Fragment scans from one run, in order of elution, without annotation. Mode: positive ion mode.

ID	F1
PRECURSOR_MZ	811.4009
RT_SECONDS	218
peak	m/z (Th)	RelativeIntensity
1	121.028	12
2	126.055	25
3	138.054	20
4	144.064	17
5	167.033	20
6	186.077	26
7	197.044	17
8	204.085	49
9	215.138	26
10	256.084	13
11	274.092	100
12	275.094	13
13	292.101	26
14	751.432	21
$$$$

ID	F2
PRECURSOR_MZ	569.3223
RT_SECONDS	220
peak	m/z (Th)	RelativeIntensity
1	156.011	55
2	184.071	46
3	186.122	18
4	195.040	18
5	201.098	26
6	212.068	50
7	212.102	17
8	229.093	100
9	255.143	32
10	272.169	26
11	285.021	37
12	295.140	19
13	311.134	19
14	328.162	27
$$$$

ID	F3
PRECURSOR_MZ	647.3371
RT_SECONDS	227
peak	m/z (Th)	RelativeIntensity
1	167.116	8
2	185.089	9
3	203.104	13
4	219.146	8
5	233.163	14
6	261.163	7
7	282.141	10
8	290.133	25
9	291.137	8
10	369.183	10
11	387.186	100
12	387.254	8
13	388.189	19
14	389.191	11
$$$$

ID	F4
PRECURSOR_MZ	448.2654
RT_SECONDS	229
peak	m/z (Th)	RelativeIntensity
1	120.081	87
2	157.136	30
3	159.092	39
4	159.112	48
5	175.119	42
6	183.153	33
7	187.109	33
8	197.127	32
9	215.138	100
10	219.148	57
11	240.136	39
12	255.143	43
13	352.199	38
14	369.225	66
$$$$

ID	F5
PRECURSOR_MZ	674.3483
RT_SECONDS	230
peak	m/z (Th)	RelativeIntensity
1	132.082	15
2	155.081	15
3	159.092	43
4	170.059	21
5	187.087	18
6	189.086	100
7	190.087	17
8	200.144	36
9	255.146	34
10	272.173	47
11	273.178	15
12	284.124	19
13	401.208	40
14	643.340	16
$$$$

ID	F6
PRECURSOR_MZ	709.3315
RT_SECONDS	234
peak	m/z (Th)	RelativeIntensity
1	120.081	94
2	141.105	29
3	155.081	37
4	169.094	40
5	169.135	36
6	211.143	51
7	268.129	33
8	281.112	44
9	282.179	29
10	297.190	51
11	358.194	100
12	422.211	36
13	438.190	28
14	526.281	44
$$$$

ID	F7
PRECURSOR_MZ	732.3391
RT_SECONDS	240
peak	m/z (Th)	RelativeIntensity
1	187.108	100
2	215.102	75
3	272.125	19
4	301.158	11
5	304.146	13
6	314.168	11
7	330.129	99
8	331.133	21
9	357.178	11
10	387.149	20
11	429.198	32
12	486.224	13
13	518.244	18
14	600.302	16
$$$$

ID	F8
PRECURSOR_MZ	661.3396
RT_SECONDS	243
peak	m/z (Th)	RelativeIntensity
1	173.128	22
2	187.108	73
3	201.123	43
4	215.103	48
5	215.135	24
6	229.121	29
7	229.154	30
8	243.133	21
9	245.111	20
10	284.123	100
11	302.134	25
12	330.161	22
13	397.206	21
14	457.247	22
$$$$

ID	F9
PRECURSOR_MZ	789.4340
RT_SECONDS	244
peak	m/z (Th)	RelativeIntensity
1	215.136	9
2	216.096	23
3	244.092	100
4	245.101	11
5	329.178	20
6	357.176	91
7	358.179	18
8	440.215	18
9	456.242	45
10	457.245	11
11	539.278	17
12	557.291	19
13	652.369	11
14	789.434	10
$$$$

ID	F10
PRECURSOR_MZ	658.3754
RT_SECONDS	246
peak	m/z (Th)	RelativeIntensity
1	157.132	70
2	185.127	66
3	216.097	44
4	226.083	66
5	227.094	30
6	228.135	29
7	244.093	100
8	299.170	67
9	339.163	29
10	357.174	80
11	428.212	92
12	429.212	46
13	496.267	46
14	513.294	45
$$$$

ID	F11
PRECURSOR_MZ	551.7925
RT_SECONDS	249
peak	m/z (Th)	RelativeIntensity
1	118.084	35
2	120.080	49
3	155.081	51
4	183.112	78
5	183.148	90
6	199.107	50
7	211.143	63
8	227.103	51
9	229.118	100
10	284.123	53
11	298.178	39
12	358.213	51
13	415.239	44
14	426.268	37
$$$$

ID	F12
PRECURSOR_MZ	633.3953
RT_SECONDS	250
peak	m/z (Th)	RelativeIntensity
1	116.073	8
2	169.130	7
3	195.148	18
4	213.123	100
5	214.124	10
6	223.143	20
7	294.218	15
8	322.213	42
9	323.213	10
10	324.225	8
11	393.289	10
12	421.280	75
13	422.283	21
14	633.402	10
$$$$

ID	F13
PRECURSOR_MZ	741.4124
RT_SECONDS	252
peak	m/z (Th)	RelativeIntensity
1	115.088	16
2	155.079	18
3	187.068	19
4	200.137	11
5	228.134	16
6	257.127	11
7	284.124	30
8	397.214	12
9	415.219	100
10	416.219	23
11	514.284	18
12	528.290	12
13	575.236	11
14	741.405	15
$$$$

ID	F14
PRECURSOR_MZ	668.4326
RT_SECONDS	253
peak	m/z (Th)	RelativeIntensity
1	116.070	9
2	120.079	10
3	133.060	10
4	183.148	50
5	199.178	40
6	211.144	59
7	227.106	9
8	227.174	37
9	246.146	9
10	310.216	9
11	326.238	9
12	343.196	100
13	344.199	22
14	442.262	13
$$$$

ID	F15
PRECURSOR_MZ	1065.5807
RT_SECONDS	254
peak	m/z (Th)	RelativeIntensity
1	195.109	3
2	227.174	5
3	508.232	5
4	637.290	5
5	645.303	4
6	742.359	13
7	743.358	5
8	744.372	6
9	750.363	3
10	751.371	4
11	839.413	100
12	840.416	48
13	841.415	15
14	1065.574	40
$$$$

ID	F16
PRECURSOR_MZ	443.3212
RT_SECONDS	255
peak	m/z (Th)	RelativeIntensity
1	120.079	17
2	159.095	18
3	173.126	32
4	185.163	100
5	186.167	15
6	199.180	21
7	201.120	13
8	213.158	49
9	224.173	13
10	229.154	16
11	231.168	28
12	245.185	13
13	269.093	15
14	300.127	14
$$$$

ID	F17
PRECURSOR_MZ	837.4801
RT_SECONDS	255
peak	m/z (Th)	RelativeIntensity
1	183.148	20
2	211.142	21
3	212.101	24
4	226.118	21
5	280.165	11
6	310.209	14
7	325.183	14
8	339.200	25
9	400.216	100
10	401.219	25
11	410.274	13
12	438.267	45
13	439.268	17
14	837.485	22
$$$$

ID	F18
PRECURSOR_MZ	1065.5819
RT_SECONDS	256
peak	m/z (Th)	RelativeIntensity
1	126.055	4
2	195.109	4
3	204.083	5
4	227.173	8
5	324.230	4
6	379.206	4
7	443.184	3
8	637.283	5
9	742.368	15
10	743.357	6
11	839.414	100
12	840.417	40
13	841.419	12
14	1065.582	27
$$$$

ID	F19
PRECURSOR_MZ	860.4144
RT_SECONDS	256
peak	m/z (Th)	RelativeIntensity
1	186.074	21
2	201.123	21
3	215.138	18
4	227.101	33
5	244.131	19
6	315.145	36
7	316.130	22
8	333.156	19
9	355.163	44
10	356.159	18
11	559.249	100
12	559.322	16
13	560.255	21
14	860.416	25
$$$$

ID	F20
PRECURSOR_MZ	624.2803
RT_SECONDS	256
peak	m/z (Th)	RelativeIntensity
1	234.120	2
2	289.942	3
3	331.955	2
4	351.955	2
5	393.969	3
6	413.975	3
7	455.987	4
8	475.991	4
9	477.989	6
10	540.006	18
11	541.007	2
12	558.015	6
13	622.029	100
$$$$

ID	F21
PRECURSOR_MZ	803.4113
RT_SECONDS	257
peak	m/z (Th)	RelativeIntensity
1	187.144	64
2	213.122	61
3	215.136	74
4	230.074	43
5	274.094	44
6	345.103	80
7	458.183	86
8	542.216	56
9	559.235	100
10	560.240	67
11	644.316	57
12	655.300	72
13	672.312	64
14	803.402	67
$$$$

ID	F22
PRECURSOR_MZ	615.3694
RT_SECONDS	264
peak	m/z (Th)	RelativeIntensity
1	120.082	35
2	159.094	25
3	159.113	38
4	173.128	79
5	187.108	33
6	201.123	100
7	215.139	92
8	216.138	32
9	229.153	26
10	270.146	92
11	288.156	30
12	289.153	30
13	319.115	29
14	611.182	27
$$$$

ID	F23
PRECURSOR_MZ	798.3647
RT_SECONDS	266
peak	m/z (Th)	RelativeIntensity
1	136.075	31
2	157.096	9
3	185.092	19
4	187.143	28
5	205.094	12
6	215.139	18
7	247.129	10
8	300.119	27
9	346.159	9
10	373.152	9
11	413.205	9
12	431.212	100
13	432.217	26
14	594.274	12
$$$$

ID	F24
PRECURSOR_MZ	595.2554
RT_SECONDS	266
peak	m/z (Th)	RelativeIntensity
1	110.070	15
2	120.080	29
3	187.106	19
4	187.144	100
5	215.138	31
6	230.131	18
7	231.112	22
8	233.167	13
9	234.120	13
10	276.136	14
11	287.133	13
12	338.084	32
13	372.168	17
14	485.154	21
$$$$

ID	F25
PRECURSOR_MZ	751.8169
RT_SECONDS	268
peak	m/z (Th)	RelativeIntensity
1	120.083	14
2	140.066	15
3	187.144	100
4	188.142	24
5	215.138	50
6	231.112	20
7	245.114	62
8	248.140	26
9	262.119	17
10	292.091	15
11	303.085	23
12	316.186	23
13	334.159	15
14	376.167	14
$$$$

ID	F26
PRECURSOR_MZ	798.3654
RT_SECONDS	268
peak	m/z (Th)	RelativeIntensity
1	120.079	21
2	136.075	56
3	137.076	16
4	157.095	14
5	185.092	23
6	187.144	27
7	215.138	30
8	300.122	35
9	301.120	16
10	334.156	17
11	431.213	100
12	432.214	25
13	594.276	47
14	798.375	14
$$$$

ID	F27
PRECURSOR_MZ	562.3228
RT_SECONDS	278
peak	m/z (Th)	RelativeIntensity
1	120.080	55
2	121.082	10
3	173.128	11
4	187.108	35
5	199.178	16
6	201.124	11
7	215.138	100
8	216.141	19
9	217.137	12
10	227.175	8
11	334.173	8
12	362.204	13
13	363.213	9
14	408.187	9
$$$$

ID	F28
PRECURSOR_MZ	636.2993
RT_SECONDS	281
peak	m/z (Th)	RelativeIntensity
1	116.072	100
2	120.080	94
3	159.111	63
4	177.099	24
5	198.121	29
6	201.124	27
7	226.118	68
8	227.103	72
9	255.144	33
10	355.157	55
11	356.158	26
12	465.188	31
13	466.192	26
14	633.334	25
$$$$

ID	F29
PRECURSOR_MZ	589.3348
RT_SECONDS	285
peak	m/z (Th)	RelativeIntensity
1	111.043	32
2	120.082	43
3	131.073	28
4	133.087	100
5	136.074	34
6	147.077	50
7	151.075	28
8	173.125	30
9	177.115	46
10	229.160	40
11	238.120	30
12	247.139	28
13	299.132	27
14	526.218	28
$$$$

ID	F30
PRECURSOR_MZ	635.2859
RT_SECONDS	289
peak	m/z (Th)	RelativeIntensity
1	130.064	7
2	133.085	15
3	143.116	21
4	150.059	15
5	159.092	23
6	171.112	22
7	288.137	10
8	298.119	13
9	300.150	14
10	319.110	16
11	332.119	8
12	336.132	15
13	378.251	8
14	633.339	100
$$$$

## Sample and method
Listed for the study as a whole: Homo sapiens, Rattus norvegicus
MS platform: maXis
Preparation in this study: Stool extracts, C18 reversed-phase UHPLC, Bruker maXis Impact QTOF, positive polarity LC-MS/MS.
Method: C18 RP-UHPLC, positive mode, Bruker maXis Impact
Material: stool
Study: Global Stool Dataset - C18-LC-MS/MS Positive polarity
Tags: Stool
